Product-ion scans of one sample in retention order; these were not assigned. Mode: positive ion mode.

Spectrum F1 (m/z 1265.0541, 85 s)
strong [over 40%] | 644.0098
medium [10 to 40%] | 645.0107; 646.0178
weak [up to 10%] | 1102.1980

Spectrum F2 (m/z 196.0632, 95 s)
strong [over 40%] | 80.0498; 108.0447
medium [10 to 40%] | 136.0389
weak [up to 10%] | 109.0471; 110.0598; 150.0555; 178.0490

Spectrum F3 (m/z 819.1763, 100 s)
strong [over 40%] | 429.0618; 447.0722
medium [10 to 40%] | 385.0742; 403.0800; 430.0654; 448.0757
weak [up to 10%] | 449.0772; 624.1166

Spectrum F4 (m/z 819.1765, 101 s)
strong [over 40%] | 429.0614; 447.0707
medium [10 to 40%] | 385.0725; 403.0830; 448.0732
weak [up to 10%] | 430.0641

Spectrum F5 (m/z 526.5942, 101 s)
strong [over 40%] | 196.0602; 332.0346; 485.0194
medium [10 to 40%] | 178.0493; 197.0630; 252.0170; 333.2781; 341.0389; 416.9931; 447.0742; 466.9983; 468.0118; 473.0113; 491.0370
weak [up to 10%] | 323.0480; 331.6934; 332.2151; 335.2546

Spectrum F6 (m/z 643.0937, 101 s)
strong [over 40%] | 445.0308; 448.0363; 448.5400
medium [10 to 40%] | 196.0588; 218.0409; 369.0256; 427.0189; 446.0352; 449.0416; 450.0359; 451.0464; 469.0524
weak [up to 10%] | 269.9923; 383.0315; 441.0547; 444.0234; 447.0454; 463.0511

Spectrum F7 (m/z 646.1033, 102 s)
strong [over 40%] | 448.0344; 644.0083
medium [10 to 40%] | 218.0425; 448.5358; 451.0418
weak [up to 10%] | 196.0654; 240.0287; 425.0640; 441.0425; 449.0351; 450.0308; 452.0467; 469.0561; 470.0610

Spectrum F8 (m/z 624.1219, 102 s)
strong [over 40%] | 622.0291
medium [10 to 40%] | 540.0062

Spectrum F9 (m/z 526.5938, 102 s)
strong [over 40%] | 196.0629; 332.0348; 485.0170
medium [10 to 40%] | 152.0764; 178.0513; 179.0512; 218.0382; 234.0059; 240.0221; 252.0221; 261.0236; 262.0103; 333.0713; 385.0821; 445.0323; 467.0081; 473.0244; 482.0083

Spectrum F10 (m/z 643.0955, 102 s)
strong [over 40%] | 445.0331; 448.0338
medium [10 to 40%] | 240.0242; 446.0334; 448.5324; 451.0416; 463.0463; 469.0518
weak [up to 10%] | 196.0605; 255.9980; 383.0407; 427.0259; 444.0256; 447.0317; 447.0753; 449.0358; 450.0280; 452.0366

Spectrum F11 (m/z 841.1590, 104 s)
strong [over 40%] | 218.0420; 451.0428; 469.0516; 644.0103
medium [10 to 40%] | 240.0253; 448.0362; 448.5334; 645.0115
weak [up to 10%] | 196.0622; 219.0477; 449.0339; 452.0398; 470.0573; 471.0607; 662.0659; 684.0341; 685.0535; 690.0660

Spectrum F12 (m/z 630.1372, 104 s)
strong [over 40%] | 240.0247
medium [10 to 40%] | 196.0342; 196.0609; 241.0279; 415.0724
weak [up to 10%] | 178.0498; 416.0709; 469.0547

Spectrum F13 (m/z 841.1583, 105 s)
strong [over 40%] | 218.0443; 448.0360; 451.0411; 469.0530; 644.0096
medium [10 to 40%] | 452.0425; 470.0595; 645.0079; 684.0450
weak [up to 10%] | 240.0245; 441.0535; 448.5317; 450.5391; 495.0151; 690.0468; 734.0215

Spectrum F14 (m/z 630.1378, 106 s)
strong [over 40%] | 240.0233
medium [10 to 40%] | 196.0355; 196.0598; 241.0265; 415.0741
weak [up to 10%] | 197.0412; 218.0450; 416.0776; 451.0403; 500.9863

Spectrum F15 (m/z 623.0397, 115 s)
strong [over 40%] | 477.9889; 540.0071; 623.0314
medium [10 to 40%] | 393.9714; 413.9761; 415.9763; 455.9880; 475.9932; 541.0090; 558.0157
weak [up to 10%] | 289.9401; 331.9512; 351.9641; 353.9556; 373.9688; 457.9780; 478.9938

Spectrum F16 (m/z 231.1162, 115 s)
strong [over 40%] | 143.0734; 158.0970
medium [10 to 40%] | 118.0678; 130.0663; 144.0769; 154.0643; 156.0826; 159.1000; 167.0724; 168.0795
weak [up to 10%] | 84.9598; 91.0541; 117.0563; 142.0641; 157.0854; 158.9259; 169.0842; 188.0682

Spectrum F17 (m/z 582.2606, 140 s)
strong [over 40%] | 225.0986; 253.0942
medium [10 to 40%] | 70.0663; 110.0737; 136.0763; 138.0544; 173.0923; 195.0641; 197.1023; 205.0746; 207.0854; 254.0944; 297.0828; 338.1791; 366.1841; 410.1681; 558.0221
weak [up to 10%] | 126.0556

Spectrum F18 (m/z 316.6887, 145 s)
strong [over 40%] | 239.1510
medium [10 to 40%] | 70.0646; 72.0815; 102.0910; 116.0709; 180.1022; 185.1053; 211.1567; 216.1222; 240.1532; 256.1768
weak [up to 10%] | 84.0813; 112.0879; 117.0752; 150.0908; 159.1152; 215.1397; 226.1376

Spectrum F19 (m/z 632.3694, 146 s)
strong [over 40%] | 632.3616
medium [10 to 40%] | 239.1515; 470.3102; 512.3202; 596.3444
weak [up to 10%] | 140.0834; 186.1025; 342.0949; 427.0538; 471.3198; 472.3205; 495.1712; 597.3370; 614.3459; 615.3534

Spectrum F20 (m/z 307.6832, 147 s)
strong [over 40%] | 110.0710; 116.0706; 239.1509
medium [10 to 40%] | 70.0660; 72.0808; 86.0970; 108.0482; 113.0726; 150.0925; 178.1330; 180.1018; 198.1091; 211.1558; 216.1238; 225.0765; 240.1516; 275.0934; 305.1537

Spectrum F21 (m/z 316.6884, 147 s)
strong [over 40%] | 116.0707; 239.1512
medium [10 to 40%] | 70.0655; 72.0810; 102.0922; 112.0871; 150.0911; 180.1020; 185.1039; 211.1552; 216.1239; 240.1532; 256.1764
weak [up to 10%] | 85.0283; 127.0386; 198.1131; 226.1378; 228.1825

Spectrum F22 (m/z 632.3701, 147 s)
strong [over 40%] | 632.3646
medium [10 to 40%] | 239.1525; 470.3112; 596.3401
weak [up to 10%] | 116.0688; 124.0891; 436.2446; 446.2422; 459.1021; 471.3113; 499.2865; 512.3280; 513.3206; 525.3223; 536.3292; 550.3437; 597.3474; 614.3500

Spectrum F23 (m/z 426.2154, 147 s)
strong [over 40%] | 217.0816; 244.1645
medium [10 to 40%] | 129.1011; 147.1129; 181.0614; 199.0753; 226.1587; 237.1248; 245.0773; 245.1665
weak [up to 10%] | 102.0551; 136.0745; 137.0786; 154.0484; 157.0591; 265.1205; 328.1129; 346.1154

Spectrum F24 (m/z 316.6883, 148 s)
strong [over 40%] | 116.0708; 239.1504
medium [10 to 40%] | 70.0653; 72.0808; 112.0866; 150.0910; 180.1030; 211.1559; 216.1240; 240.1544; 256.1771
weak [up to 10%] | 85.0285; 127.0387; 157.1079; 185.1034; 195.1121; 198.1139; 215.1400

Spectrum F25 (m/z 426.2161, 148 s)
strong [over 40%] | 217.0823; 244.1658
medium [10 to 40%] | 88.0394; 129.1010; 136.0775; 147.1123; 181.0639; 226.1568; 237.1243; 245.0793; 245.1742; 264.1225; 265.1146
weak [up to 10%] | 70.0643; 102.0568; 120.0788; 238.1302; 341.1470

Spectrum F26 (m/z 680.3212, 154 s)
strong [over 40%] | 204.0862; 630.2720
medium [10 to 40%] | 126.0550; 138.0545; 144.0652; 168.0646; 186.0774; 205.0912; 337.2247; 365.2160; 366.1405; 466.2677; 631.2778
weak [up to 10%] | 169.0950; 187.0823; 294.1845; 632.2780; 678.2448

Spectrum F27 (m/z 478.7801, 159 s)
strong [over 40%] | 129.1028; 217.1183
medium [10 to 40%] | 70.0644; 72.0807; 183.1135; 218.1189; 226.1205; 325.1908; 394.2108
weak [up to 10%] | 110.0736; 183.1479; 228.1693; 229.1776; 318.1635; 356.1836; 380.1680; 477.2152; 477.2432

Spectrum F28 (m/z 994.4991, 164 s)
strong [over 40%] | 371.1922; 994.4870
medium [10 to 40%] | 372.1948; 625.3034; 664.3644
weak [up to 10%] | 204.0851; 294.1799; 409.2138; 547.0784; 624.2744; 626.3038; 665.3688; 927.6710

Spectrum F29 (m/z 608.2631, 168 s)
strong [over 40%] | 302.1507
medium [10 to 40%] | 70.0652; 205.0617; 223.0729; 524.2090
weak [up to 10%] | 127.0879; 165.0649; 205.0981; 253.0846; 271.0940; 303.1538; 359.1743; 437.1791; 467.1912; 506.2021; 525.2145; 536.2035; 554.2308

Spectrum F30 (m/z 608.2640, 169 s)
strong [over 40%] | 302.1498
medium [10 to 40%] | 195.0748; 205.0609; 223.0741; 303.1546; 506.2038; 524.2087; 536.2136; 554.2261
weak [up to 10%] | 70.0668; 205.0983; 225.0863; 253.0821; 338.1371; 467.1902; 488.1952; 525.2242; 555.2293

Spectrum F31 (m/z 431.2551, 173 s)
strong [over 40%] | 86.0965; 157.1330; 183.1136; 229.1176
medium [10 to 40%] | 70.0649; 72.0812; 84.0437; 102.0549; 118.0890; 120.0824; 185.1278; 215.1402; 243.1409
weak [up to 10%] | 71.0683; 110.0718; 184.0725; 197.1286; 283.0639

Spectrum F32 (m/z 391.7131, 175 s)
strong [over 40%] | 136.0754
medium [10 to 40%] | 70.0645; 120.0818; 129.1018; 226.1577; 235.1421; 277.1141; 355.2029
weak [up to 10%] | 72.0812; 116.0706; 119.0493; 137.0824; 167.0733; 190.1201; 215.1387; 229.1551; 240.1302; 286.1430

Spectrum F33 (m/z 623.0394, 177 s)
strong [over 40%] | 540.0057; 623.0320
medium [10 to 40%] | 393.9706; 455.9860; 475.9943; 477.9888; 558.0162
weak [up to 10%] | 331.9562; 351.9586; 413.9787; 415.9734; 457.9862; 541.0087

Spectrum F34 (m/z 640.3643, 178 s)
strong [over 40%] | 136.0745; 233.1293; 261.1249; 342.1655
medium [10 to 40%] | 70.0664; 137.0792; 209.0813; 268.1044; 343.1646; 344.1848; 345.1828; 358.1735; 409.2470; 413.2113; 554.2982; 585.9987; 638.3577; 640.3704

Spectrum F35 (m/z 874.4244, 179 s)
strong [over 40%] | 401.2043
medium [10 to 40%] | 402.2075; 456.2043; 502.2471; 874.4202
weak [up to 10%] | 187.0690; 284.1253; 335.2328; 355.1618; 411.1910; 438.1948; 439.1829; 474.2208; 593.1116; 612.0978; 614.2770; 757.3451; 772.2781

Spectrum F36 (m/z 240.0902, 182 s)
strong [over 40%] | 106.0652; 134.0612; 135.0314; 162.0543
medium [10 to 40%] | 79.0420; 79.0531; 107.0361; 153.0427
weak [up to 10%] | 65.0391; 77.0388; 107.0706; 118.0692; 124.0784; 136.0354; 140.9573; 163.0076; 163.0558; 180.0665

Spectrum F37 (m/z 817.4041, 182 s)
strong [over 40%] | 401.2014
medium [10 to 40%] | 284.1288; 298.1389; 399.1868; 402.2112; 817.3940
weak [up to 10%] | 193.0833; 201.1246; 213.0867; 229.1159; 313.1597; 371.1901; 400.1879; 502.2519; 503.2614; 553.2567; 700.3146; 799.3798

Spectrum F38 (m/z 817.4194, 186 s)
strong [over 40%] | 440.2495
medium [10 to 40%] | 441.2545; 541.2982
weak [up to 10%] | 294.1841; 442.2542

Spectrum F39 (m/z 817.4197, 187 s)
strong [over 40%] | 440.2518
medium [10 to 40%] | 441.2485
weak [up to 10%] | 173.0928; 244.1336; 261.1176; 266.1870; 274.0951; 294.1808; 341.1781; 342.1588; 431.1887; 441.4965; 457.2146; 475.2231; 524.2825; 541.3007; 644.0087

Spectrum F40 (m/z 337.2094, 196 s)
strong [over 40%] | 86.0974; 129.1023; 159.0927
medium [10 to 40%] | 84.0805; 113.1062; 120.0820; 130.0663; 132.0817; 141.1007; 157.1345; 170.0611; 186.1220; 246.1804; 248.0373
weak [up to 10%] | 70.0664; 160.0963; 192.1033; 218.0833

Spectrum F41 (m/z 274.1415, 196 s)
strong [over 40%] | 110.0702; 120.0811
medium [10 to 40%] | 103.0539; 235.1183
weak [up to 10%] | 84.9611; 95.0629; 162.1037; 166.0615; 184.0967; 193.0154; 248.9632; 258.0638

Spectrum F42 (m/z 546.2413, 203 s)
strong [over 40%] | 487.1576
medium [10 to 40%] | 103.0398; 187.1099; 247.1457; 333.0995; 488.1626
weak [up to 10%] | 129.1089; 219.1463; 225.0756; 244.1319; 264.1118; 315.0798; 318.0696; 383.1231; 385.1440; 411.1028; 427.1408; 429.1178

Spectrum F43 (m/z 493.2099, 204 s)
strong [over 40%] | 177.0548; 234.1134; 493.2055
medium [10 to 40%] | 120.0806; 145.0276; 322.2137; 396.1541
weak [up to 10%] | 86.0937; 117.0342; 129.1370; 136.0765; 145.0581; 233.1234; 248.1270; 260.1500; 305.1918; 309.1146; 350.1440

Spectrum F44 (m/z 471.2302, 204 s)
strong [over 40%] | 116.0708; 120.0816; 317.1142
medium [10 to 40%] | 70.0657; 147.0444; 177.0544; 181.0970; 182.0803; 204.1012; 209.1007; 263.1345; 299.1019; 335.1223
weak [up to 10%] | 72.0803; 178.0588; 229.1562; 300.1049; 318.1168

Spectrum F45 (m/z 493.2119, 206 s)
strong [over 40%] | 177.0547; 234.1142
medium [10 to 40%] | 145.0309; 322.2124; 493.2059
weak [up to 10%] | 204.0126; 248.1303; 251.1427; 305.1894; 396.1536

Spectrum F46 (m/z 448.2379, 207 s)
strong [over 40%] | 120.0805; 129.1028
medium [10 to 40%] | 229.1563; 235.1072; 263.1029; 276.1706
weak [up to 10%] | 84.0811; 121.0861; 130.1070; 217.0911; 230.1598; 245.0775; 277.1731; 357.2536

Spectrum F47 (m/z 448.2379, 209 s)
strong [over 40%] | 120.0806; 129.1032
medium [10 to 40%] | 84.0806; 121.0854; 217.0925; 229.1533; 245.0773; 263.1039; 276.1706; 392.1429
weak [up to 10%] | 70.0661; 97.0653; 119.0895; 235.1090; 246.0794; 303.1679; 357.2471; 446.2379

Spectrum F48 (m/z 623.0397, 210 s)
strong [over 40%] | 540.0057; 623.0320
medium [10 to 40%] | 393.9726; 415.9739; 455.9880; 475.9945; 477.9897; 558.0164
weak [up to 10%] | 331.9567; 351.9622; 413.9771; 478.9883; 541.0095

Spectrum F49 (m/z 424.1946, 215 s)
strong [over 40%] | 180.1020
medium [10 to 40%] | 124.0765; 181.1053
weak [up to 10%] | 303.1708

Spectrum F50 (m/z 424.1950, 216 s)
strong [over 40%] | 180.1021
medium [10 to 40%] | 124.0764; 181.1059
weak [up to 10%] | 303.1726

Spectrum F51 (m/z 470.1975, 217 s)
strong [over 40%] | 402.1471; 420.1575; 421.1548; 438.1645
medium [10 to 40%] | 333.1483; 347.1319; 360.1331; 376.1482; 392.1610; 394.1743; 403.1495; 439.1729
weak [up to 10%] | 86.0956; 110.0718; 181.0981; 346.1573; 377.1560; 393.1720

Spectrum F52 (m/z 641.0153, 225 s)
strong [over 40%] | 127.0372; 207.0678; 213.1195; 383.1518; 476.7834; 602.0155
medium [10 to 40%] | 400.0799; 574.1916; 622.0139

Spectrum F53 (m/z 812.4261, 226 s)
strong [over 40%] | 318.1655
medium [10 to 40%] | 120.0806; 300.1615; 319.1667; 330.1836; 348.1910; 465.2365
weak [up to 10%] | 171.1112; 199.1059; 282.1528; 449.2580; 466.2308; 467.2781; 477.2467; 495.2592; 552.2681; 574.2990; 805.0135

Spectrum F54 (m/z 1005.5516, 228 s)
strong [over 40%] | 531.2566; 1005.5396
medium [10 to 40%] | 284.1390; 312.2269; 513.2478; 532.2625; 694.3236; 793.3778
weak [up to 10%] | 213.1618; 248.1272; 268.0790; 475.2903; 644.0078; 685.3431; 695.3233; 782.3942; 859.4579; 860.4716

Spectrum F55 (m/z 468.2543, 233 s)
strong [over 40%] | 344.1735
medium [10 to 40%] | 156.0766; 285.1602; 345.1769
weak [up to 10%] | 110.0710; 270.1389; 271.1467; 286.1628; 343.1649; 385.0490; 468.2500

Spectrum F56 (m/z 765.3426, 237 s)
strong [over 40%] | 519.1974; 765.3383
medium [10 to 40%] | 520.2025
weak [up to 10%] | 521.2053; 640.2520; 641.2565; 642.2600; 643.2682; 763.3208

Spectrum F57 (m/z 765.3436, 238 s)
strong [over 40%] | 519.1982; 765.3378
medium [10 to 40%] | 520.2042
weak [up to 10%] | 521.2072; 640.2437; 641.2592; 642.2639; 643.2711; 763.3206

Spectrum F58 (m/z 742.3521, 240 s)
strong [over 40%] | 180.1021; 301.1548; 303.1706
medium [10 to 40%] | 181.1028; 302.1590; 304.1729; 317.1145; 343.1615; 442.1969
weak [up to 10%] | 171.1024; 215.1393; 305.1105; 318.1128; 344.1687; 438.1545; 440.1859; 468.2541; 703.1428

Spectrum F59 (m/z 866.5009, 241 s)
strong [over 40%] | 866.4886
weak [up to 10%] | 644.0084; 806.3415

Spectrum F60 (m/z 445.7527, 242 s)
strong [over 40%] | 445.7477
weak [up to 10%] | 122.0272; 211.1337; 291.1948; 296.1528; 303.1382; 366.1732; 372.7144; 380.1706; 398.3401; 399.3556; 443.2551

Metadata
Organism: Homo sapiens
Acquired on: maXis
Study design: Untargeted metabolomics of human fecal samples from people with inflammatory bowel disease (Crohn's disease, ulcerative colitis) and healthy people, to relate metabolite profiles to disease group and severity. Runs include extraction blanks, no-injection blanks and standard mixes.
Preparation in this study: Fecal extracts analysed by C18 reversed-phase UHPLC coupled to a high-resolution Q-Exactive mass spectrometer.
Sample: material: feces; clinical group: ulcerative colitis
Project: IBD Severity Part 2 Human Samples
Tags: Human, IBD, Fecal, Serum
MassIVE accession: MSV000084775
